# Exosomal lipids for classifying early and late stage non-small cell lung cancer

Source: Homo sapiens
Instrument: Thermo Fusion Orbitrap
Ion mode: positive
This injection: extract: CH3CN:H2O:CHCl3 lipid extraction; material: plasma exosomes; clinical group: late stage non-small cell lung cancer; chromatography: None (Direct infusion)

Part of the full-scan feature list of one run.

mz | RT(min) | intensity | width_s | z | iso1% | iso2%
301.205 | 2.21 | 7.5e4 | 199 | - | - | -
236.113 | 2.21 | 7.1e4 | 339 | - | - | -
432.238 | 2.30 | 6.7e4 | 447 | - | - | -
665.606 | 2.30 | 5.1e4 | 48 | - | - | -
338.342 | 2.39 | 1.9e7 | 27 | - | - | -
905.756 | 2.39 | 2.1e5 | 22 | - | - | -
1214.889 | 2.39 | 8.2e4 | 32 | - | - | -
862.786 | 2.39 | 6.9e4 | 113 | - | - | -
282.204 | 2.48 | 5.6e4 | 70 | - | - | -
283.190 | 2.48 | 5.5e4 | 27 | - | - | -
503.377 | 2.48 | 5.0e4 | 48 | - | - | -
846.755 | 2.57 | 6.9e5 | 118 | - | - | -
735.573 | 2.57 | 8.5e4 | 248 | - | - | -
852.801 | 2.57 | 7.7e4 | 178 | - | - | -
768.708 | 2.57 | 7.1e4 | 237 | - | - | -
764.676 | 2.57 | 6.9e4 | 205 | - | - | -
825.773 | 2.57 | 6.8e4 | 86 | - | - | -
371.358 | 2.57 | 6.7e4 | 242 | - | - | -
620.422 | 2.57 | 6.1e4 | 70 | - | - | -
789.618 | 2.75 | 9.7e4 | 54 | - | - | -
336.251 | 2.75 | 7.5e4 | 102 | - | - | -
534.348 | 2.75 | 6.2e4 | 32 | - | - | -
488.872 | 2.84 | 6.9e4 | 124 | - | - | -
1214.536 | 3.02 | 6.9e4 | 54 | - | - | -
1214.483 | 3.02 | 6.8e4 | 43 | - | - | -
892.687 | 3.02 | 6.2e4 | 129 | - | - | -
634.541 | 3.02 | 6.1e4 | 92 | - | - | -
353.209 | 3.02 | 5.4e4 | 48 | - | - | -
821.663 | 3.02 | 5.3e4 | 38 | - | - | -
846.755 | 3.11 | 5.9e5 | 97 | - | - | -
895.715 | 3.11 | 3.5e5 | 27 | - | - | -
905.757 | 3.11 | 2.6e5 | 43 | - | - | -
907.771 | 3.11 | 1.0e5 | 65 | - | - | -
1316.206 | 3.11 | 8.0e4 | 54 | - | - | -
430.301 | 3.11 | 5.6e4 | 38 | - | - | -
812.672 | 3.20 | 7.5e4 | 183 | - | - | -
773.588 | 3.20 | 7.0e4 | 43 | - | - | -
476.199 | 3.20 | 6.7e4 | 65 | - | - | -
786.656 | 3.20 | 6.0e4 | 97 | - | - | -
796.621 | 3.20 | 5.6e4 | 59 | - | - | -
692.634 | 3.20 | 5.6e4 | 38 | - | - | -
1214.568 | 3.29 | 7.5e4 | 43 | - | - | -
270.978 | 3.29 | 5.7e4 | 54 | - | - | -
688.603 | 3.38 | 6.6e4 | 253 | - | - | -
608.473 | 3.47 | 5.6e4 | 113 | - | - | -
267.159 | 3.56 | 5.0e4 | 32 | - | - | -
770.851 | 3.65 | 8.1e4 | 32 | - | - | -
430.301 | 3.83 | 7.0e4 | 232 | - | - | -
732.554 | 3.83 | 6.4e4 | 215 | - | - | -
562.343 | 3.83 | 6.4e4 | 92 | - | - | -
759.587 | 3.83 | 5.5e4 | 86 | - | - | -
907.772 | 3.92 | 1.3e5 | 59 | - | - | -
689.555 | 3.92 | 7.4e4 | 70 | - | - | -
222.157 | 3.92 | 5.6e4 | 102 | - | - | -
390.334 | 3.92 | 5.5e4 | 48 | - | - | -
549.507 | 3.92 | 5.2e4 | 38 | - | - | -
556.860 | 4.01 | 9.9e4 | 269 | - | - | -
689.563 | 4.01 | 7.1e4 | 59 | - | - | -
428.308 | 4.10 | 9.1e4 | 210 | - | - | -
392.310 | 4.10 | 6.0e4 | 59 | - | - | -
282.204 | 4.10 | 5.7e4 | 38 | - | - | -
686.418 | 4.10 | 5.3e4 | 59 | - | - | -
328.205 | 4.10 | 4.8e4 | 54 | - | - | -
456.339 | 4.19 | 7.0e4 | 86 | - | - | -
251.164 | 4.19 | 6.3e4 | 199 | - | - | -
599.444 | 4.19 | 6.1e4 | 54 | - | - | -
410.277 | 4.19 | 5.6e4 | 43 | - | - | -
648.577 | 4.19 | 5.4e4 | 59 | - | - | -
198.185 | 4.19 | 4.6e4 | 32 | - | - | -
173.450 | 4.28 | 1.4e5 | 65 | - | - | -
427.314 | 4.28 | 6.7e4 | 102 | - | - | -
790.692 | 4.28 | 6.5e4 | 27 | - | - | -
592.390 | 4.28 | 6.0e4 | 102 | - | - | -
905.757 | 4.37 | 2.5e5 | 86 | - | - | -
296.258 | 4.37 | 5.7e4 | 59 | - | - | -
562.343 | 4.64 | 7.2e4 | 48 | - | - | -
548.364 | 4.64 | 7.0e4 | 221 | - | - | -
825.774 | 4.64 | 6.1e4 | 102 | - | - | -
310.238 | 4.64 | 6.0e4 | 48 | - | - | -
915.684 | 4.64 | 5.3e4 | 54 | - | - | -
1321.161 | 4.64 | 5.1e4 | 54 | - | - | -
846.755 | 4.73 | 5.2e5 | 75 | - | - | -
331.224 | 4.73 | 7.7e4 | 415 | - | - | -
620.422 | 4.73 | 7.1e4 | 269 | - | - | -
865.668 | 4.73 | 7.1e4 | 172 | - | - | -
228.232 | 4.73 | 6.6e4 | 183 | - | - | -
412.295 | 4.73 | 6.3e4 | 161 | - | - | -
675.544 | 4.73 | 5.3e4 | 59 | - | - | -
605.357 | 4.73 | 5.3e4 | 54 | - | - | -
820.739 | 4.82 | 3.2e5 | 135 | - | - | -
822.754 | 4.82 | 2.0e5 | 97 | - | - | -
299.185 | 4.82 | 7.4e4 | 231 | - | - | -
729.591 | 4.82 | 5.2e4 | 38 | - | - | -
810.601 | 4.91 | 9.2e5 | 48 | - | - | -
649.466 | 4.91 | 6.0e4 | 81 | - | - | -
692.634 | 4.91 | 5.8e4 | 118 | - | - | -
796.621 | 4.91 | 5.7e4 | 48 | - | - | -
476.199 | 4.91 | 5.5e4 | 70 | - | - | -
796.585 | 4.91 | 5.2e4 | 92 | - | - | -
907.772 | 5.00 | 1.4e5 | 81 | - | - | -
